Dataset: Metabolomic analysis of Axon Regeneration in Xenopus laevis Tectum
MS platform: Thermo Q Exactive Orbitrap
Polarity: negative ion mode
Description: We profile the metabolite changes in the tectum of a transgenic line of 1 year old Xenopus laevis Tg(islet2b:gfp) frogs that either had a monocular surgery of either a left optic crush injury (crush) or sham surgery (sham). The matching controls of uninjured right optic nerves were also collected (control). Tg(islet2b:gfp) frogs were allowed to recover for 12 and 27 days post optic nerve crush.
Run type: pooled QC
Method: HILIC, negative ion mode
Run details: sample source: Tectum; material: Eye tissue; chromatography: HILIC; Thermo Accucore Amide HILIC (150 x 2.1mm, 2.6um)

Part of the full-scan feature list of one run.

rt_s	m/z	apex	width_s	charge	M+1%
415	258.9161	2.4e3	14	-	-
415	189.9310	2.1e3	12	-	-
415	208.9343	1.9e3	24	-	-
415	146.9650	1.3e3	6	-	-
415	316.8748	8.9e2	14	-	-
416	134.8638	3.1e3	6	-	-
416	87.7254	8.3e2	79	-	-
421	789.5000	5.9e2	9	-	-
422	102.9556	6.2e3	6	-	-
422	134.8638	5.2e3	12	-	-
424	80.9736	1.9e4	6	-	-
424	164.8354	1.1e4	6	-	-
424	134.8644	1.0e4	6	-	-
424	170.9435	8.7e3	6	-	-
424	82.9706	7.5e3	6	-	-
424	190.9279	7.1e3	5	-	-
424	238.9316	6.4e3	6	-	-
424	170.8701	5.9e3	6	-	-
424	129.9748	5.3e3	5	-	-
424	228.9027	2.9e3	8	-	-
424	174.9554	2.9e3	6	-	-
424	160.9146	2.4e3	5	-	-
424	258.9161	2.0e3	6	-	-
424	196.0723	2.0e3	6	-	-
424	179.9021	1.6e3	19	-	-
424	87.7241	8.0e2	11	-	-
424	136.9088	7.4e2	20	-	-
424	87.7226	7.1e2	34	-	-
424	789.5338	5.8e2	9	-	-
428	170.8708	2.0e3	9	-	-
428	466.9388	4.3e2	17	-	-
428	324.3108	3.6e2	13	-	-
430	128.9585	1.4e4	13	-	-
430	170.9435	1.4e4	13	-	-
430	82.9707	1.3e4	13	-	-
430	218.0932	1.0e4	13	1	10
430	82.9529	9.5e3	6	-	-
430	105.0182	9.1e3	6	-	-
430	235.0836	7.9e3	9	-	-
430	316.9481	7.9e3	9	-	-
430	238.9316	7.7e3	13	-	-
430	104.9527	7.6e3	6	-	-
430	172.8672	7.0e3	13	-	-
430	119.9459	5.3e3	9	-	-
430	196.9465	4.9e3	6	-	-
430	92.9268	4.9e3	6	-	-
430	127.0002	4.7e3	8	-	-
430	174.9554	4.7e3	6	-	-
430	137.0082	4.5e3	9	-	-
430	306.9194	4.5e3	8	-	-
430	264.9347	4.4e3	13	-	-
430	89.0232	4.2e3	6	-	-
430	172.9406	4.2e3	8	-	-
430	286.0812	4.0e3	9	-	-
430	384.9358	4.0e3	8	-	-
430	136.8610	3.8e3	8	-	-
430	155.8733	3.7e3	13	-	-
430	158.9903	3.7e3	13	-	-
430	256.0496	3.6e3	11	-	-
430	228.9028	3.5e3	8	-	-
430	240.9287	3.3e3	9	-	-
430	94.9239	3.3e3	13	-	-
430	167.9310	3.2e3	9	-	-
430	215.0325	3.2e3	13	-	-
430	208.9343	2.9e3	13	-	-
430	332.9223	2.5e3	13	-	-
430	135.9700	2.4e3	16	-	-
430	262.9764	2.4e3	13	-	-
430	242.9435	2.3e3	8	-	-
430	118.9297	2.2e3	27	-	-
430	230.8998	2.1e3	13	-	-
430	221.0527	2.1e3	16	-	-
430	157.0110	2.0e3	8	-	-
430	381.1604	2.0e3	11	-	-
430	145.0609	1.7e3	16	-	-
430	296.8905	1.7e3	14	-	-
430	330.9639	1.6e3	9	-	-
430	247.8902	1.6e3	9	-	-
430	121.9430	1.6e3	8	-	-
430	197.9627	1.6e3	16	-	-
430	254.9058	1.5e3	13	-	-
430	316.8748	1.5e3	11	-	-
430	214.1347	1.4e3	14	-	-
430	218.9632	1.4e3	16	-	-
430	157.8710	1.4e3	9	-	-
430	164.9265	1.3e3	11	-	-
430	148.0065	1.3e3	17	-	-
430	152.8829	1.3e3	16	-	-
430	298.8876	1.2e3	16	-	-
430	244.0957	1.1e3	19	-	-
430	250.8842	1.1e3	14	-	-
430	364.8782	1.1e3	14	-	-
430	374.9068	1.1e3	14	-	-
430	250.1117	1.1e3	16	-	-
430	400.9096	1.0e3	17	-	-
430	308.9165	1.0e3	13	-	-
430	200.1189	1.0e3	20	-	-
430	421.2271	1.0e3	17	-	-
430	130.9566	9.4e2	16	-	-
430	75.0075	8.7e2	14	-	-
